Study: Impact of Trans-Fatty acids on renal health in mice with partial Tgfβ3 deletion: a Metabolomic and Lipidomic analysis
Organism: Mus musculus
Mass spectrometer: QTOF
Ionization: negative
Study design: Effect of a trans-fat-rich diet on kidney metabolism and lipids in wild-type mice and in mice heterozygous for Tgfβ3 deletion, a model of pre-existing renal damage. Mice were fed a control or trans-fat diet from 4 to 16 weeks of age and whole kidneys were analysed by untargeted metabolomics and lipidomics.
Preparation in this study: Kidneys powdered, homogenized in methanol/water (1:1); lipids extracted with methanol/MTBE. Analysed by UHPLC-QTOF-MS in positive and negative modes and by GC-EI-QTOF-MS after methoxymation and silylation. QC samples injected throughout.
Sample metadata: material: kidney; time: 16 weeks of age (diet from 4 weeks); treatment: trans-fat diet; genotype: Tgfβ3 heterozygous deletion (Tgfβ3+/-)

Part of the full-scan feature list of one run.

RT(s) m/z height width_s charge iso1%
1369 544.966 1.1e4 140 1 14
1369 494.969 6.5e3 137 - -
1372 172.991 4.9e3 706 - -
1380 117.000 4.4e3 693 - -
1447 119.036 5.5e3 1069 - -
1460 180.974 4.2e3 8 - -
1494 180.973 4.8e3 9 - -
1514 101.942 2.2e4 804 - -
1514 795.952 4.4e3 617 - -
1541 135.903 4.3e3 769 - -
1555 92.920 5.5e3 712 - -
1557 91.912 1.1e4 848 - -
1587 145.932 1.9e4 791 - -
1592 93.909 4.1e3 510 - -
1595 125.873 1.6e4 483 - -
1604 127.870 1.1e4 483 - -
1606 132.959 6.9e3 779 - -
1608 180.974 6.4e3 19 - -
1608 160.989 5.2e3 763 - -
1610 249.978 5.7e3 792 - -
1627 98.956 8.2e3 840 - -
1635 217.861 5.0e3 697 - -
1641 180.974 6.0e3 19 - -
1688 180.974 6.4e3 55 - -
1700 307.856 7.4e3 699 - -
1724 136.910 4.5e3 708 - -
1748 218.869 4.1e3 699 - -
1791 180.974 7.3e3 98 - -
1801 383.982 1.4e4 304 - -
1802 373.953 6.3e3 286 - -
1821 352.855 7.4e3 729 - -
1825 173.871 4.1e3 682 - -
1862 384.983 4.2e3 300 - -
1870 204.981 4.7e3 775 - -
1885 136.984 5.8e3 348 - -
1887 126.881 5.3e3 525 - -
1890 180.974 8.0e3 135 - -
1893 338.873 6.6e3 707 - -
1909 420.842 4.3e3 716 - -
1931 235.928 1.2e4 776 - -
1931 316.948 5.0e3 45 - -
1934 248.961 6.4e3 48 - -
1940 966.001 9.3e4 1214 - -
1942 394.891 6.4e3 67 - -
1942 326.903 5.2e3 56 - -
1944 328.903 4.3e3 33 - -
1945 396.891 4.9e3 33 - -
1947 967.002 1.7e4 1217 - -
1951 102.934 2.2e4 31 - -
1951 104.929 8.2e3 30 - -
1951 192.929 6.6e3 37 - -
1955 338.864 4.4e3 26 - -
1958 258.916 4.3e3 52 - -
1959 102.975 4.5e3 143 - -
1961 162.893 7.5e3 92 - -
1961 292.983 6.9e3 72 - -
1961 93.035 6.9e3 9 - -
1961 242.986 5.3e3 69 - -
1961 160.893 5.2e3 90 - -
1961 317.082 4.3e3 8 - -
1962 121.030 1.6e4 9 - -
1962 342.980 6.2e3 55 - -
1962 92.027 6.2e3 7 - -
1962 197.061 5.0e3 8 - -
1962 442.973 4.5e3 76 - -
1963 320.886 1.6e4 11 - -
1963 322.886 4.6e3 26 - -
1963 319.889 4.1e3 8 - -
1964 174.956 8.5e4 6 1 3
1964 130.966 4.6e4 6 1 2
1964 304.913 2.9e4 4 - -
1964 213.056 1.6e4 7 1 15
1964 288.936 9.3e3 5 1 26
1964 409.108 6.7e3 8 1 26
1964 242.943 6.7e3 16 - -
1964 136.984 6.3e3 9 - -
1965 151.040 4.1e3 8 - -
1966 347.093 8.7e3 8 - -
1966 144.992 6.3e3 15 - -
1966 194.988 6.2e3 25 - -
1966 352.854 4.9e3 11 - -
1966 265.148 4.4e3 13 - -
1967 289.087 1.6e4 9 - -
1967 99.926 5.6e3 15 - -
1968 125.873 9.4e3 10 - -
1968 383.982 4.3e3 8 1 31
1969 96.960 1.0e4 14 - -
1969 127.870 6.2e3 10 - -
1972 112.986 2.0e4 41 - -
1972 316.948 4.6e3 23 - -
1975 392.976 5.2e3 69 - -
1981 265.156 8.6e3 13 1 14
1982 146.923 6.5e3 11 - -
1985 192.929 6.6e3 37 - -
1985 328.903 4.4e3 36 - -
1986 396.892 5.1e3 35 - -
1987 737.557 7.6e3 6 1 50
1991 101.950 8.8e3 10 - -
1992 1035.992 1.0e4 800 - -
1993 104.929 9.3e3 39 - -
1994 102.934 2.5e4 37 - -
1995 340.858 4.1e3 37 - -
1996 156.895 4.7e3 91 - -
1998 159.894 4.6e3 105 - -
2004 1033.990 3.5e5 809 1 18
2006 142.944 4.5e3 48 - -
2006 143.898 4.3e3 40 - -
2007 190.929 3.5e4 44 - -
2007 336.861 6.2e3 10 1 36
2007 146.898 5.6e3 41 - -
2007 204.941 5.0e3 42 - -
2007 144.897 4.6e3 39 - -
2007 202.939 4.1e3 40 - -
2008 102.949 4.2e4 43 1 4
2008 189.932 6.4e3 37 - -
2008 159.982 4.6e3 640 - -
2009 146.938 4.4e4 42 1 5
2009 158.979 1.7e4 12 - -
2009 221.947 1.7e4 765 - -
2009 114.989 1.4e4 11 - -
2009 58.959 1.2e4 15 - -
2009 322.886 7.7e3 10 1 23
2010 174.956 8.4e4 8 - -
2010 130.966 4.5e4 8 1 4
2010 304.914 3.1e4 7 1 11
2010 320.887 2.6e4 8 - -
2010 134.865 1.4e4 9 - -
2010 288.937 1.3e4 7 1 27
2010 132.868 1.1e4 9 - -
2010 319.890 7.2e3 7 - -
2010 434.871 4.1e3 7 1 26
2011 844.946 2.2e4 62 1 18
2011 780.950 1.3e4 62 1 19
2011 191.948 7.6e3 9 - -
2011 93.910 6.4e3 17 - -
2011 136.863 4.5e3 10 - -
2011 164.928 4.1e3 11 - -
2012 894.942 2.0e4 55 - -
2012 91.913 1.7e4 17 - -
2012 944.939 1.5e4 57 1 19
2012 92.920 1.2e4 15 - -
2012 136.910 1.0e4 14 - -
2012 830.947 9.6e3 57 - -
2012 88.970 7.3e3 12 - -
2012 135.903 6.7e3 16 - -
2012 129.880 6.6e3 5 - -
2012 180.900 6.3e3 10 - -
2012 90.905 5.4e3 15 - -
2012 955.970 4.3e3 914 1 29
2012 437.815 4.3e3 7 - -
2013 307.856 1.1e4 6 1 16
2013 217.861 7.6e3 45 - -
2013 338.874 7.0e3 37 - -
2013 173.871 6.8e3 45 - -
2013 880.944 6.0e3 58 1 20
2014 228.991 6.9e3 7 - -
2014 278.987 6.6e3 6 - -
2014 328.983 4.9e3 5 - -
2015 330.980 1.1e5 7 1 7
2015 380.977 1.0e5 7 1 7
2015 130.993 1.0e5 7 1 3
2015 280.984 9.6e4 7 1 7
2015 430.974 9.3e4 8 1 8
2015 230.986 8.6e4 7 1 5
2015 480.971 7.8e4 9 1 9
2015 180.990 6.3e4 7 1 4
2015 594.963 2.2e4 56 1 14
2015 544.967 1.5e4 10 1 13
2015 98.956 1.3e4 16 - -
2015 172.991 9.2e3 8 - -
2015 494.969 8.8e3 7 - -
2015 194.989 6.1e3 8 - -
2015 444.973 4.7e3 8 - -
2016 125.873 1.2e5 8 - -
2016 265.149 8.3e4 5 1 14
2016 127.870 8.1e4 8 - -
2016 160.842 7.9e4 4 - -
2016 162.839 6.8e4 4 1 4
2016 530.967 6.5e4 54 1 10
2016 580.964 5.2e4 55 1 11
2016 630.961 3.9e4 29 1 14
2016 694.956 3.5e4 57 1 15
2016 156.997 3.1e4 10 1 9
2016 644.959 3.0e4 56 1 15
2016 197.808 2.9e4 4 - -
2016 195.811 2.3e4 4 - -
2016 126.881 1.5e4 12 - -
2016 199.805 1.4e4 4 - -
2016 289.906 1.3e4 5 - -
2016 129.868 1.3e4 9 - -
2016 141.868 1.2e4 6 - -
2016 291.903 1.1e4 5 - -
2016 110.978 1.1e4 9 - -
2016 128.878 1.1e4 12 - -
2016 99.926 9.4e3 32 - -
2016 215.887 8.5e3 5 - -
2016 143.866 8.2e3 6 - -
2016 200.864 8.0e3 5 - -
2016 363.925 7.7e3 6 1 32
2016 123.878 7.2e3 9 - -
2016 297.153 7.0e3 6 1 20
2016 144.872 6.3e3 6 - -
2016 217.884 6.3e3 4 - -
2016 122.895 5.7e3 8 - -
2016 202.860 5.4e3 5 - -
2016 181.838 5.3e3 4 - -
2016 238.859 5.3e3 5 - -
2016 168.990 5.2e3 21 - -
2016 216.894 5.1e3 6 - -
2016 233.861 4.2e3 9 - -
2017 680.957 3.1e4 31 1 15
2017 311.169 2.1e4 12 1 20
2017 730.954 1.9e4 62 1 16
2017 309.175 1.7e4 7 1 15
2017 181.926 1.1e4 12 - -
2017 180.917 6.6e3 12 - -
2018 325.185 4.3e4 10 1 20
2018 744.953 3.3e4 59 1 16
2018 794.949 2.4e4 65 - -
2018 373.954 1.5e4 11 1 30
2018 353.201 9.7e3 6 1 15
2018 254.937 8.3e3 12 1 26
2018 299.935 7.2e3 13 1 21
2018 225.916 5.4e3 15 - -
2018 397.227 4.1e3 7 - -
2019 293.180 2.2e4 6 1 15
2019 328.957 6.3e3 11 1 25
2021 339.200 8.4e3 13 - -
2021 337.206 4.3e3 7 - -
2023 218.869 5.6e3 73 - -
2023 262.859 4.6e3 88 - -
2025 688.950 1.0e4 17 1 15
2025 638.953 9.9e3 16 1 19
2026 180.974 3.7e4 138 - -
2026 588.956 9.5e3 13 1 14
2026 488.963 7.2e3 13 1 15
2026 118.993 6.7e3 75 - -
2026 438.966 5.2e3 17 - -
2027 226.998 1.5e4 205 - -
2027 738.946 8.7e3 22 1 16
2027 538.959 8.2e3 14 - -
2027 174.878 4.4e3 80 - -
2029 136.984 3.6e4 139 - -
2029 192.993 8.6e3 56 - -
2029 166.995 4.4e3 66 - -
2030 92.995 1.6e4 123 - -
2030 352.857 9.8e3 91 1 15
2030 147.965 7.1e3 133 - -
2030 149.004 6.3e3 52 - -
2031 154.975 1.1e4 222 - -
2032 191.955 6.4e3 107 - -
2033 110.985 1.1e4 165 - -
2034 155.989 1.9e4 25 - -
2034 788.943 5.5e3 36 1 21
2037 108.989 5.0e3 117 - -
2038 235.944 1.3e4 143 - -
2039 236.953 2.0e4 26 - -
2390 213.056 6.6e3 8 - -
